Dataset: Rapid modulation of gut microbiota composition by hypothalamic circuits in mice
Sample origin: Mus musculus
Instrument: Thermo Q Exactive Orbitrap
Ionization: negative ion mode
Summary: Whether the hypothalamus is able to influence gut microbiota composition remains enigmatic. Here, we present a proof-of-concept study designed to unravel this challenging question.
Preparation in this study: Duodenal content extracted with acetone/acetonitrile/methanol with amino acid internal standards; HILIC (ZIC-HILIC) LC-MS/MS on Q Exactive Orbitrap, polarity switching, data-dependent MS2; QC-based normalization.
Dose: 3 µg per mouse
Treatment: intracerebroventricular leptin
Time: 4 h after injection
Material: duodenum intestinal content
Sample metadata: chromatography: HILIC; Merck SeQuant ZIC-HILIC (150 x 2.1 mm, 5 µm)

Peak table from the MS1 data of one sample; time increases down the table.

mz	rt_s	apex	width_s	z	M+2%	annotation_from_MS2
173.0101	621	1.8e6	54	1	-
444.2098	624	1.2e6	13	-	-
206.1040	627	2.2e6	16	1	-
309.0584	627	1.6e6	9	-	-
173.0940	627	1.5e6	13	-	-
366.0803	630	8.6e6	13	1	-
91.0044	634	1.9e8	35	1	-
82.9724	634	4.6e6	19	-	-
217.1199	637	6.7e6	13	-	-
225.0622	637	6.1e6	19	1	2
128.0367	637	4.9e6	44	-	-
179.0571	637	3.9e6	19	1	-
130.0885	637	2.9e6	32	1	-
111.0213	637	2.8e6	26	1	-
301.1518	637	2.0e6	13	-	-
244.1304	637	1.6e6	13	-	-
209.0673	637	1.3e6	38	-	-
274.1406	637	1.1e6	13	-	-
195.0518	637	1.0e6	25	-	-
118.9321	643	2.6e6	13	-	-
128.9610	646	1.3e8	16	1	8
296.8823	646	9.2e6	13	1	21
212.9216	646	8.2e6	13	-	-
380.8439	646	4.2e6	13	1	27
464.8050	646	1.5e6	13	-	-
214.9197	646	1.2e6	13	-	-
148.0450	653	2.3e6	38	-	-
164.0727	653	2.3e6	44	1	-
207.9694	656	6.7e6	13	-	-
92.0077	656	4.7e6	70	-	-
112.9871	656	2.6e6	16	-	-
93.0086	656	2.0e6	201	-	-
207.0516	656	1.3e6	29	1	-
124.0126	656	1.1e6	13	-	-
161.0466	656	1.0e6	29	1	-
124.0086	659	3.2e8	13	1	-
249.0222	659	4.5e7	10	-	-	C4H13N2O6S2-
125.0080	659	2.5e6	13	-	-
111.0213	659	1.6e6	25	-	-
125.0057	659	1.0e6	13	-	-
459.2204	665	2.5e6	9	-	-
160.0626	665	1.5e6	13	-	-
130.0523	665	1.1e6	32	1	-
133.0155	669	3.8e7	19	1	1
331.1624	669	7.0e6	13	-	-
61.9883	669	4.5e6	13	-	-
231.9320	669	3.1e6	19	-	-
215.1042	669	2.6e6	9	-	-
304.1513	669	2.5e6	13	-	-	C12H22N3O6-
135.0315	669	2.3e6	16	1	-
500.2467	669	1.5e6	9	1	-
170.0139	669	1.3e6	13	-	-
345.1781	669	1.2e6	13	-	-
274.1406	669	1.2e6	13	-	-
115.0050	669	9.8e5	19	-	-
118.0524	672	8.8e7	13	-	-
123.0628	672	1.4e7	13	-	-
302.1359	672	4.0e6	9	-	-	C12H20N3O6-
191.0504	672	1.7e6	16	-	-
196.0293	672	1.6e6	13	-	-
72.0092	672	1.0e6	13	-	-
91.0044	675	2.0e8	35	-	-
130.0635	678	9.1e7	13	1	1
88.0410	678	2.2e7	13	1	-
245.0433	678	1.5e7	13	1	-	C6H14O8P-
261.1315	678	8.1e6	9	-	-
176.0686	678	2.3e6	13	-	-
198.0504	678	1.3e6	13	-	-
112.0530	681	1.8e6	16	-	-
117.0207	681	1.6e6	19	-	-
110.9866	684	3.2e6	13	-	-
203.1043	684	2.3e6	13	-	-
91.0019	684	1.5e6	54	-	-
159.0786	688	6.3e6	13	1	-
108.0137	688	3.0e6	13	-	-
147.0504	691	5.8e6	13	-	-
112.0530	691	2.9e6	42	-	-
236.0156	694	8.4e6	13	-	-
214.0340	694	8.0e6	13	-	-
168.0288	694	1.9e6	13	-	-
112.9870	697	2.1e8	23	1	1
248.9607	697	4.7e7	19	1	1
180.9741	697	4.6e7	19	1	1
316.9482	697	2.8e7	16	1	-
384.9356	697	1.6e7	16	1	3
452.9228	697	9.1e6	16	1	-
306.0765	697	7.1e6	13	1	-
328.0585	697	5.0e6	13	-	-
520.9096	697	4.9e6	16	1	3
588.8978	697	3.3e6	16	1	-
396.0462	697	2.9e6	10	-	-
724.8744	697	1.1e6	13	1	-
464.0334	697	1.0e6	10	-	-
656.8860	700	1.7e6	16	1	-
112.9828	700	1.5e6	13	-	-
112.9910	700	1.4e6	23	-	-
225.0621	704	3.6e6	13	1	-
92.0077	707	5.0e6	35	-	-
112.9833	707	1.2e6	23	-	-
145.0631	710	2.2e7	13	1	1
213.0500	710	9.0e6	13	-	-
281.0366	710	3.3e6	13	-	-
91.0015	710	1.6e6	29	-	-
199.9700	713	1.2e6	13	-	-
91.0044	716	2.1e8	23	1	-
189.0889	720	2.0e6	13	-	-
199.0343	720	1.3e6	13	-	-
131.0474	723	2.0e7	13	1	-
92.0077	723	4.6e6	52	-	-
172.0238	723	1.6e6	13	-	-
108.0436	723	1.2e6	16	-	-
132.0315	726	2.6e7	13	1	1
133.0155	726	1.3e7	13	1	-
231.0184	726	1.0e7	13	-	-
61.9883	726	2.6e6	13	-	-
171.0074	726	2.0e6	13	-	-
213.0081	726	1.8e6	13	-	-
195.0517	726	1.6e6	71	1	-
137.0419	726	1.4e6	13	-	-
149.0466	726	1.1e6	13	-	-
219.0991	733	2.3e6	13	1	-
112.0530	736	2.8e6	23	-	-
91.0044	742	1.9e8	19	-	-
146.9671	745	1.0e6	29	-	-
175.0733	749	2.9e6	20	1	-
91.0044	752	2.1e8	26	-	-
174.0894	755	1.1e7	13	-	-
131.0838	755	2.5e6	13	-	-
237.0844	755	1.1e6	13	-	-
112.0530	762	3.0e6	26	1	-
214.0494	765	3.1e7	13	1	1
301.0170	765	1.4e6	13	-	-
429.1045	765	1.0e6	13	-	-	C10H27N2O12P2-
91.0044	772	1.9e8	29	-	-
261.0283	772	1.2e6	13	-	-	C6H13O9S-
61.9883	775	4.1e6	52	-	-
175.0734	775	1.4e6	13	-	-
231.9320	778	1.8e6	65	-	-
205.0836	778	1.7e6	22	1	-
131.0474	784	9.8e5	16	-	-
146.9672	788	1.2e6	32	-	-
61.9883	794	4.7e6	22	-	-
267.1460	797	1.6e6	13	1	-
89.0251	800	4.8e6	84	-	-
112.0530	800	2.6e6	29	-	-
245.9843	800	1.0e6	61	-	-
91.0016	804	1.5e6	58	-	-
302.1014	810	6.2e7	16	1	2
242.0803	810	6.7e6	13	1	-	C7H17NO6P-
559.2045	810	3.3e6	13	1	-
112.0530	810	2.4e6	29	-	-
161.0579	816	1.3e6	10	1	-
231.9320	823	1.3e6	61	-	-
91.0044	829	1.9e8	13	-	-
191.0682	835	2.0e6	13	-	-
89.0251	839	4.9e6	38	-	-
61.9883	842	5.1e6	32	-	-
91.0044	845	2.1e8	22	1	-
80.9753	848	1.2e6	90	-	-
89.0251	855	5.0e6	61	-	-
61.9883	858	5.0e6	23	-	-
112.0530	858	2.5e6	29	-	-
146.9672	858	2.2e6	51	-	-
112.0530	874	2.6e6	51	-	-
228.0649	877	1.8e7	19	1	1
128.0367	877	7.1e6	199	1	-
168.0441	877	2.5e6	19	1	2
91.0044	880	1.9e8	19	-	-
92.0076	896	5.2e6	22	-	-
93.0086	896	2.1e6	51	-	-
231.9320	900	1.7e6	58	-	-
194.9283	903	4.3e7	13	-	-
96.9610	903	1.8e7	16	-	-
196.9240	903	3.8e6	10	-	-
245.9843	903	2.3e6	35	1	-
216.9099	906	9.8e5	19	-	-
61.9883	925	5.5e6	16	-	-
112.0530	925	2.3e6	35	-	-
93.0086	932	2.3e6	45	-	-
92.0077	954	5.0e6	26	-	-
146.9672	957	3.4e6	42	-	-
80.9753	960	1.2e6	251	-	-
91.0015	967	1.5e6	22	-	-
91.0044	970	2.2e8	35	-	-
154.0634	970	1.7e7	16	1	1
163.0746	970	4.4e6	13	-	-
217.0583	970	2.2e6	16	1	-
112.0530	973	1.5e6	29	-	-
61.9883	977	6.0e6	64	-	-
89.0251	977	5.2e6	55	-	-
91.0044	980	2.1e8	16	1	-
91.0044	986	2.2e8	16	1	-
128.0367	986	5.5e6	19	-	-
173.1054	989	1.1e7	16	1	-
112.0530	996	1.7e6	19	-	-
89.0251	1015	5.7e6	42	-	-
112.0530	1015	1.7e6	64	-	-
61.9883	1019	5.1e6	23	-	-
61.9883	1041	5.6e6	29	-	-
92.0077	1044	5.0e6	55	-	-
92.0077	1076	5.5e6	29	-	-
162.8403	1076	2.4e6	48	-	-
93.0086	1079	2.4e6	119	-	-
61.9883	1083	6.0e6	58	-	-
128.0367	1086	4.7e6	64	-	-
91.0015	1099	1.7e6	64	-	-
92.0077	1102	5.3e6	42	-	-
89.0251	1105	5.2e6	103	-	-
61.9883	1128	5.8e6	22	-	-
112.0530	1137	1.5e6	97	-	-
162.8403	1140	3.2e6	48	-	-
146.9672	1150	8.1e6	350	-	-
61.9883	1150	5.7e6	32	-	-
89.0251	1150	4.9e6	26	-	-
160.8432	1176	4.6e6	68	-	-
61.9883	1182	5.6e6	29	-	-
89.0251	1182	5.1e6	90	-	-
214.8807	1182	3.2e6	84	-	-
91.0044	1186	2.4e8	35	1	1
91.0045	1192	2.2e8	16	1	-
61.9883	1214	5.3e6	29	-	-
112.0530	1227	1.3e6	42	-	-
61.9883	1230	5.3e6	23	-	-
174.9571	1230	2.6e6	45	1	1
91.0044	1234	2.4e8	39	-	-
128.0367	1234	4.0e6	64	-	-
91.0016	1243	1.6e6	61	-	-
61.9883	1250	5.4e6	19	-	-
92.0077	1263	5.3e6	13	-	-
91.0015	1272	1.6e6	61	-	-
91.0044	1279	2.3e8	29	-	-
128.0367	1285	2.8e6	38	-	-
61.9883	1288	5.3e6	45	-	-
89.0251	1292	5.1e6	67	-	-
61.9883	1304	5.4e6	45	-	-
128.0367	1308	2.7e6	22	-	-
91.0045	1311	2.2e8	13	-	-
91.0044	1336	2.4e8	19	1	-
160.8432	1336	5.6e6	196	-	-
162.8403	1336	5.6e6	296	-	-
128.0367	1336	4.7e6	32	-	-
93.0086	1346	2.2e6	10	-	-
112.0530	1346	1.3e6	202	-	-
91.0016	1359	1.7e6	61	-	-
92.0077	1362	5.5e6	35	-	-
146.9672	1401	9.0e6	113	-	-
91.0044	1404	2.4e8	52	1	-
61.9883	1410	5.7e6	71	-	-
91.0044	1423	2.4e8	26	-	-
128.0366	1423	4.4e6	51	-	-
93.0086	1423	2.4e6	132	-	-
80.9753	1423	1.5e6	90	-	-
243.8993	1433	1.8e6	116	-	-
91.0044	1439	2.3e8	19	-	-
91.0044	1459	2.1e8	13	1	-
91.0044	1475	2.2e8	32	-	-
160.8431	1475	4.9e6	97	-	-
92.0077	1497	4.9e6	42	-	-
91.0044	1513	2.1e8	13	-	-
61.9883	1520	6.3e6	48	-	-
128.0366	1523	3.5e6	42	-	-
216.8773	1526	2.1e6	206	-	-
241.8993	1526	1.3e6	167	-	-
214.8807	1529	6.9e6	209	-	-
61.9883	1529	6.0e6	16	-	-
61.9882	1536	6.3e6	13	-	-
92.0077	1536	4.8e6	87	-	-
164.8371	1536	1.6e6	408	-	-
91.0018	1536	1.5e6	71	-	-
128.0366	1542	2.1e6	19	-	-
159.8798	1545	1.1e6	132	-	-
187.8620	1552	1.4e7	264	1	-
160.8432	1552	7.8e6	203	1	94
164.8371	1552	2.2e6	96	-	-
91.0044	1558	1.9e8	10	-	-
128.0367	1558	2.6e6	16	-	-
91.0044	1568	2.0e8	55	-	-
189.8590	1568	8.9e6	257	1	-
91.0015	1574	1.4e6	45	-	-
191.8560	1581	1.4e6	238	-	-
128.0367	1590	3.7e6	35	-	-
146.9672	1594	1.2e7	154	-	-
91.0044	1606	1.8e8	13	-	-
128.0366	1606	2.1e6	13	-	-
91.0044	1613	1.8e8	23	-	-
128.0366	1619	2.8e6	84	-	-
91.0044	1626	1.9e8	116	1	1
61.9883	1635	9.3e6	90	-	-
164.8371	1645	1.6e6	119	-	-
91.0015	1648	1.2e6	125	-	-
146.9672	1658	1.2e7	100	-	-
160.8432	1697	4.7e6	61	-	-
61.9883	1706	1.0e7	58	-	-
146.9672	1719	1.2e7	16	-	-
128.0367	1725	2.1e6	74	-	-
61.9884	1729	9.9e6	13	-	-
86.0002	1729	9.9e5	19	-	-
89.0251	1732	2.3e6	83	-	-
91.0044	1735	1.3e8	26	1	-
146.9672	1735	1.1e7	16	-	-
61.9883	1735	1.1e7	13	-	-
146.9671	1748	1.1e7	13	-	-
160.8431	1748	3.1e6	42	-	-
61.9883	1751	1.0e7	19	-	-
121.9454	1761	1.1e6	167	-	-
91.0044	1764	1.1e8	38	-	-
61.9884	1764	9.8e6	13	-	-
61.9883	1773	1.0e7	32	-	-
80.9753	1773	1.1e6	61	-	-
149.9956	1783	4.7e6	144	-	-
146.9672	1793	8.0e6	48	-	-
61.9883	1796	9.3e6	16	1	-
149.9956	1805	5.1e6	23	-	-
80.9753	1822	1.3e6	42	-	-
91.0044	1825	8.6e7	45	1	-
86.0001	1828	1.4e6	77	-	-
91.0044	1844	7.9e7	35	-	-
68.9958	1844	1.0e6	35	-	-
146.9672	1847	6.5e6	19	-	-
80.9753	1857	1.3e6	87	-	-
128.0367	1860	1.5e6	48	-	-
61.9883	1870	9.0e6	35	-	-
91.0044	1873	7.9e7	39	-	-
146.9672	1873	7.5e6	23	-	-
149.9957	1876	5.4e6	68	-	-
146.9672	1886	7.5e6	13	1	-
128.0367	1889	1.4e6	16	-	-
128.0366	1902	1.5e6	29	-	-
61.9883	1905	9.3e6	39	-	-
146.9672	1905	8.1e6	19	-	-
149.9956	1905	5.5e6	52	-	-
61.9883	1918	9.5e6	16	-	-
133.0155	1928	1.3e6	290	-	-
68.9958	1931	9.8e5	55	-	-
91.0044	1935	8.0e7	42	-	-
146.9672	1935	8.2e6	49	-	-
128.0366	1935	1.5e6	36	-	-
80.9752	1935	1.2e6	10	-	-
86.0001	1948	1.5e6	52	-	-
80.9753	1948	1.2e6	58	-	-
61.9883	1951	9.6e6	55	-	-
91.0044	1961	7.8e7	10	-	-
